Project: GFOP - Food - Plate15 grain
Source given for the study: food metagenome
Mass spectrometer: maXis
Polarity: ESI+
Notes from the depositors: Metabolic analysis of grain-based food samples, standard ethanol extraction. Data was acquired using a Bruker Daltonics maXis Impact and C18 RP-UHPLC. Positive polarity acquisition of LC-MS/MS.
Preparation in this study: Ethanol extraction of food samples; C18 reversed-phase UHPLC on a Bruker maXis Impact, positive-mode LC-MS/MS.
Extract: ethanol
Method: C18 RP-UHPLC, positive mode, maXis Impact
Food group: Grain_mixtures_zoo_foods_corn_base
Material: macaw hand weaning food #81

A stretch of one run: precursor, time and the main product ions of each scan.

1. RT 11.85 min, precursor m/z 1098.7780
mass:
83.088,95.086,109.104,133.088,165.128,175.146,177.110,245.224,263.237,264.234,281.249,307.264,308.267,881.579,1035.667,1036.151,1036.667,1098.775
Rel. Int.:
4,4,3,6,4,5,5,11,30,6,4,100,30,3,4,8,5,47

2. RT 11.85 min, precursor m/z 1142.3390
mass:
83.082,90.065,95.087,97.101,123.119,133.090,165.128,195.124,239.147,245.228,263.236,264.240,281.252,289.255,307.263,308.268,309.269,325.275,702.480,1095.701,1096.691,1097.696,1138.795,1139.819,1140.839,1142.341
Rel. Int.:
3,3,3,3,4,4,3,5,3,11,23,4,8,3,100,28,5,4,3,11,6,4,5,3,4,69

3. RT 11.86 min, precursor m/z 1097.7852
mass:
89.062,97.103,133.090,239.149,245.226,263.237,307.264,308.266,309.279,363.251,909.663,992.161,1035.665,1058.182,1095.440
Rel. Int.:
6,5,4,4,8,21,100,22,6,3,5,3,6,6,5

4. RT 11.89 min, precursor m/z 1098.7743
mass:
95.085,109.102,123.117,133.089,153.125,193.161,245.228,263.237,264.240,307.207,307.264,308.267,309.277,352.306,369.293,1035.664,1036.679,1063.311,1096.764,1098.786
Rel. Int.:
4,7,5,9,4,5,12,33,5,4,100,37,5,4,4,7,4,4,6,42

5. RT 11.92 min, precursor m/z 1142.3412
mass:
97.104,133.085,149.134,181.159,193.158,195.129,245.226,263.236,264.243,281.246,307.265,308.268,309.282,325.276,351.289,481.266,569.316,1095.705,1096.701,1097.719,1142.342
Rel. Int.:
3,3,4,3,3,3,9,25,7,5,100,18,5,4,3,3,3,7,6,3,69

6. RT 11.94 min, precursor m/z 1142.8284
mass:
95.085,123.116,133.084,173.132,179.143,193.157,195.121,239.151,245.227,263.236,264.238,289.254,305.250,307.263,308.270,309.276,319.721,701.971,789.450,842.111,1095.698,1096.710,1097.709,1142.838
Rel. Int.:
3,3,3,3,4,3,3,4,9,20,4,4,3,100,25,6,3,3,4,3,13,8,3,59

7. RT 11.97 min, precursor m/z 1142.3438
mass:
111.116,133.086,135.115,147.115,149.137,163.151,165.128,175.141,177.113,179.148,195.127,207.173,245.228,263.237,264.244,281.251,307.210,307.264,308.267,333.281,341.233,1007.688,1009.646,1095.692,1096.695,1097.686,1138.125,1142.344
Rel. Int.:
4,6,4,3,3,5,4,3,4,4,5,3,10,24,6,5,4,100,26,3,3,3,3,11,8,4,4,87

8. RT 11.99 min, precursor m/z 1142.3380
mass:
133.087,135.119,151.151,165.162,175.149,179.145,239.148,245.227,263.235,264.244,281.249,307.264,308.266,309.274,341.233,363.241,601.482,701.480,919.607,1095.699,1096.721,1140.744,1142.342
Rel. Int.:
7,3,3,4,3,3,6,5,18,4,3,100,19,5,4,3,3,5,3,10,5,4,73

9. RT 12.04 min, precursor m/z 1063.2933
mass:
133.085,139.149,161.132,179.144,195.118,245.227,246.232,263.237,264.241,281.249,307.264,308.269,309.277,482.314,482.822,561.485,601.485,602.483,657.369,658.376,701.391,702.406,913.670,914.169,963.622,964.635,1059.741,1063.291
Rel. Int.:
3,2,3,3,2,6,3,20,5,4,38,8,2,4,3,2,4,3,15,8,8,4,2,2,9,4,4,100

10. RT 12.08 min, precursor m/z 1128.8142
mass:
95.087,97.103,133.086,155.145,193.158,195.124,245.229,263.238,281.250,307.265,308.270,309.270,526.842,745.410,831.533,1051.686,1128.825
Rel. Int.:
8,5,13,4,5,5,11,32,9,100,31,5,4,5,6,5,46

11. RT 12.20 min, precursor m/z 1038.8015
mass:
111.118,121.103,133.089,193.158,245.228,263.238,264.239,281.248,307.263,308.268,309.277,321.243,460.302,460.805,601.480,611.427,613.342,614.340,657.368,658.370,891.662,892.151,919.596,920.608,1034.705,1035.045,1035.391,1036.057
Rel. Int.:
6,6,7,6,18,59,7,14,100,16,13,7,12,7,18,6,34,8,39,13,9,10,21,12,9,12,12,6

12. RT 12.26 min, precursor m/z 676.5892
mass:
676.498,676.587
Rel. Int.:
4,100

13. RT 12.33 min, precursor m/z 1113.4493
mass:
133.088,147.114,161.133,177.110,195.124,239.153,263.237,264.241,283.174,307.262,308.267,1113.447
Rel. Int.:
9,7,5,6,6,5,18,5,6,100,24,35

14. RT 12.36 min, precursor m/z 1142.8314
mass:
81.070,133.087,137.137,175.152,179.144,245.205,245.227,263.236,281.241,283.176,307.263,308.265,309.274,1095.713,1096.707,1142.838
Rel. Int.:
4,7,4,4,5,5,7,19,5,5,100,18,9,12,7,62

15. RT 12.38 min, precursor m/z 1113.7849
mass:
177.112,245.225,246.231,263.240,264.240,307.263,308.266,309.270,1051.675,1113.779
Rel. Int.:
6,11,4,16,7,100,19,7,4,44

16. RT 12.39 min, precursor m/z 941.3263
mass:
133.086,217.165,245.229,263.236,264.246,307.263,308.268,309.275,611.402,816.492,838.508,935.099,939.649,941.326
Rel. Int.:
5,6,10,15,7,100,25,7,5,8,8,6,9,48

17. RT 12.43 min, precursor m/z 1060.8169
mass:
147.115,163.152,165.127,165.165,179.145,239.145,245.228,246.227,263.237,264.243,281.250,307.264,308.264,309.274,482.816,601.477,602.482,657.363,658.363,701.393,702.397,881.734,913.675,914.659,963.622,964.641,1058.719,1059.055
Rel. Int.:
7,7,7,12,7,6,20,7,54,9,9,100,26,6,10,7,6,31,9,15,6,8,7,7,23,7,15,12

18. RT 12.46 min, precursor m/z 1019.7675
mass:
133.092,149.134,163.148,245.225,246.230,263.239,307.264,308.267,309.279,321.241,569.316,601.477,613.343,1015.735,1016.054,1016.369,1017.067,1017.754,1018.253,1019.770
Rel. Int.:
6,5,6,15,6,23,100,15,6,7,6,7,12,9,8,8,6,13,15,55

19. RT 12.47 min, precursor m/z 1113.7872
mass:
133.086,195.125,239.150,245.227,263.236,264.233,307.264,308.269,309.274,1036.152,1051.673,1113.789
Rel. Int.:
16,6,5,15,17,6,100,14,8,5,11,41

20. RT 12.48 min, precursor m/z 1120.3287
mass:
89.061,133.085,177.111,245.228,263.236,305.247,307.264,308.265,309.268,679.460,1051.682,1052.682,1118.772,1120.324
Rel. Int.:
6,8,5,10,21,5,100,30,6,5,10,7,9,57

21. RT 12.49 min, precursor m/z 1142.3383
mass:
133.100,195.125,207.178,245.226,263.236,264.240,281.250,307.263,308.268,309.275,341.237,702.476,1095.709,1096.679,1142.341
Rel. Int.:
5,6,6,10,16,6,6,100,18,5,5,5,10,8,98

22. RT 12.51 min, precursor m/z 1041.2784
mass:
133.091,149.131,151.110,165.125,189.163,245.228,263.237,264.241,281.246,307.264,308.264,321.243,460.298,461.305,601.482,602.487,613.340,614.333,657.366,658.367,881.727,891.654,892.156,919.597,920.599,1039.381,1039.732,1041.278
Rel. Int.:
2,2,2,2,2,6,14,3,2,26,6,2,2,2,6,2,8,3,10,3,2,3,3,7,5,2,4,100

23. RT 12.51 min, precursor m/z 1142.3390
mass:
245.224,263.235,264.240,281.247,289.253,307.264,308.269,309.285,1007.646,1095.706,1096.698,1097.717,1140.838,1142.335
Rel. Int.:
13,16,5,9,5,100,18,5,4,10,7,4,6,94

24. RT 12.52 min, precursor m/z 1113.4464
mass:
89.061,133.097,239.149,245.225,263.237,264.245,307.263,308.267,309.278,1051.689,1052.683,1113.443
Rel. Int.:
5,5,6,10,20,8,100,23,8,5,4,46

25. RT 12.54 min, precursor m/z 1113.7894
mass:
89.062,133.082,137.129,175.151,245.227,263.236,281.251,307.262,308.268,309.273,310.270,1113.780
Rel. Int.:
6,11,6,6,14,30,7,100,25,5,5,35

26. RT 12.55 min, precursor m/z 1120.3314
mass:
177.115,245.226,263.235,281.248,307.264,308.266,309.277,325.274,1051.664,1052.696,1120.325
Rel. Int.:
7,7,26,9,100,19,5,5,13,8,78

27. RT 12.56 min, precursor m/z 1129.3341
mass:
109.098,111.118,133.086,151.096,166.091,239.150,245.227,263.237,281.248,307.264,308.268,745.429,1051.680,1127.109,1127.785,1129.324
Rel. Int.:
7,5,10,5,5,6,14,20,6,100,28,6,6,7,26,66

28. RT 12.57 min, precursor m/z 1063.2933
mass:
95.088,97.103,109.100,133.085,245.224,246.232,263.237,264.243,281.249,307.264,308.268,309.279,319.225,321.242,482.314,482.814,601.481,657.371,701.395,774.063,913.669,914.180,963.615,964.628,1059.403,1059.725,1060.067,1063.292
Rel. Int.:
2,3,3,3,14,2,16,4,5,43,11,3,3,4,3,3,5,12,6,4,4,4,6,3,3,3,3,100

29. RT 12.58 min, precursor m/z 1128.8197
mass:
83.087,133.088,165.125,169.125,193.156,245.224,263.237,264.241,307.263,308.267,309.273,328.224,365.265,526.345,745.427,746.421,1127.100,1128.821
Rel. Int.:
6,10,5,5,8,13,25,8,100,23,6,10,6,7,11,6,5,83

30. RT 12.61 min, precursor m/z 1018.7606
mass:
133.088,245.231,263.239,264.243,307.264,308.272,569.320,613.338,795.951,876.599,1014.700,1015.042,1015.365,1015.727,1016.036,1016.719,1018.764
Rel. Int.:
9,13,28,8,76,20,13,14,7,8,15,18,16,20,19,9,100

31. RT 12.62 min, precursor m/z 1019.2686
mass:
135.118,161.130,211.171,245.227,263.235,264.237,281.242,307.264,308.263,309.279,311.297,569.315,613.347,875.556,876.571,1015.035,1015.372,1015.709,1016.043,1017.748,1019.263
Rel. Int.:
7,6,6,11,25,6,6,80,17,6,6,9,9,6,6,5,10,14,8,16,100

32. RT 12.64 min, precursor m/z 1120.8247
mass:
133.091,151.115,177.112,195.122,245.229,263.238,264.241,307.263,308.269,309.269,363.244,1051.672,1052.668,1119.108,1120.826
Rel. Int.:
14,5,5,7,12,17,9,100,15,5,5,11,7,6,43

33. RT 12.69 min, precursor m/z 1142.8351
mass:
95.086,133.082,149.131,165.130,263.238,264.244,307.262,308.263,309.275,1095.700,1096.717,1140.441,1142.837
Rel. Int.:
6,9,6,5,25,7,100,12,11,8,9,5,78

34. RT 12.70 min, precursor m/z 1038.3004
mass:
133.083,163.146,245.225,263.237,264.243,307.263,308.272,321.242,460.299,460.803,601.487,602.481,613.279,613.342,614.343,657.367,658.365,751.527,752.039,891.662,892.156,919.595,920.604,1034.398,1034.709,1035.045,1035.389,1036.384
Rel. Int.:
9,8,22,44,11,100,25,10,17,15,25,7,8,44,14,31,15,8,7,7,12,27,15,7,16,14,15,8

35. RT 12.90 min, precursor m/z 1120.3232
mass:
109.104,135.112,239.146,245.229,263.237,281.247,307.262,308.268,309.274,1051.677,1052.656,1118.781,1120.326
Rel. Int.:
6,6,6,14,20,5,100,32,8,9,6,7,83

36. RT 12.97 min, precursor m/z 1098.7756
mass:
89.066,133.086,177.115,179.145,195.122,239.148,245.231,263.237,307.263,308.267,309.272,807.505,865.633,1035.647,1036.157,1098.769
Rel. Int.:
5,9,6,4,9,8,15,24,100,11,9,5,8,4,5,50

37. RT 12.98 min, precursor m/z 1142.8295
mass:
89.061,149.133,179.145,239.150,245.225,246.231,263.237,281.250,289.251,307.264,308.267,309.272,1095.706,1096.695,1142.833
Rel. Int.:
9,4,5,8,10,5,18,11,5,100,27,4,10,4,59

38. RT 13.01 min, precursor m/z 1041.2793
mass:
111.119,133.086,165.130,179.142,245.228,263.238,281.247,307.263,308.266,309.273,321.241,460.297,601.489,602.485,613.342,614.350,657.367,658.373,881.729,891.651,892.152,892.659,919.593,920.599,921.610,1038.392,1039.740,1041.278
Rel. Int.:
3,2,2,4,8,16,3,31,7,2,4,5,4,2,10,4,12,4,3,3,3,3,7,4,2,3,3,100

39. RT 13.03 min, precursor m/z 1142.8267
mass:
133.088,195.123,239.151,245.227,263.236,281.242,283.183,289.258,307.263,308.264,309.273,363.247,701.482,1095.699,1096.673,1096.726,1142.825
Rel. Int.:
9,4,4,10,15,6,4,4,100,28,7,4,5,9,4,7,70

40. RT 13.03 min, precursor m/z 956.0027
mass:
89.061,97.103,109.103,123.119,133.088,147.125,149.137,151.115,239.150,245.225,263.239,264.245,307.264,308.265,309.277,768.831,816.479,838.514,839.011,839.503,861.026,952.718,953.217,953.712,956.004
Rel. Int.:
5,6,6,6,6,5,5,4,6,12,12,5,100,24,8,4,4,11,7,11,6,17,15,10,41

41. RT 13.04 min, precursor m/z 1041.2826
mass:
149.131,181.159,193.159,245.227,246.231,263.238,264.241,281.249,282.253,307.263,308.269,309.280,321.241,460.301,601.476,602.486,613.340,614.341,657.370,658.370,881.732,891.653,892.146,919.603,920.601,1038.386,1039.741,1041.280
Rel. Int.:
2,2,3,8,3,17,4,5,2,35,9,2,2,6,7,3,12,4,15,5,2,2,3,9,4,2,5,100

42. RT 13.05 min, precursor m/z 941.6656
mass:
89.060,133.087,135.118,137.135,151.097,245.227,263.236,264.244,283.176,307.221,307.264,308.265,309.273,481.256,629.426,816.498,816.995,817.503,838.505,839.010,839.518,840.001,847.588,860.058,939.647,939.895,940.149,941.663
Rel. Int.:
4,12,5,6,5,14,21,7,5,4,100,15,6,5,4,8,8,6,6,6,7,4,4,4,8,7,8,40

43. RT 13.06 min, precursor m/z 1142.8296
mass:
89.061,109.101,133.088,151.151,163.148,175.153,179.144,245.230,246.231,263.237,264.247,277.164,281.241,289.255,307.264,308.267,309.274,333.279,701.486,1095.698,1096.715,1141.301,1142.836
Rel. Int.:
4,3,7,3,3,3,4,12,4,19,5,3,3,3,100,17,6,3,3,6,5,4,47

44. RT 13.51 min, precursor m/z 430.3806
mass:
136.087,137.095,163.113,164.083,165.091,166.095,177.092,203.108,205.123,430.380
Rel. Int.:
6,4,2,21,100,10,3,2,7,24

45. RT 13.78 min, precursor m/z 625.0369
mass:
331.955,393.972,413.977,415.973,455.987,475.993,477.989,540.006,541.009,558.017,622.029,623.032
Rel. Int.:
1,2,1,2,2,2,4,11,1,4,100,19

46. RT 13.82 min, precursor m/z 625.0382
mass:
393.971,413.978,415.973,455.988,475.994,477.990,540.006,541.010,558.016,622.029,623.032
Rel. Int.:
2,1,1,2,2,4,10,1,4,100,18

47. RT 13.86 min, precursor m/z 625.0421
mass:
393.970,413.979,415.973,455.988,475.995,477.990,540.006,541.008,558.017,622.029,623.032
Rel. Int.:
2,1,1,2,3,4,10,1,4,100,17

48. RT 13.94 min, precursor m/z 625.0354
mass:
331.954,393.970,413.977,415.972,455.988,475.995,477.990,540.007,541.010,558.017,622.029,623.032
Rel. Int.:
1,2,1,1,2,2,4,10,1,4,100,18

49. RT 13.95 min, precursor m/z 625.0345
mass:
331.954,393.971,413.977,415.973,455.988,475.994,477.989,540.006,541.008,558.018,622.029,623.032
Rel. Int.:
1,2,2,1,2,2,4,10,2,4,100,18
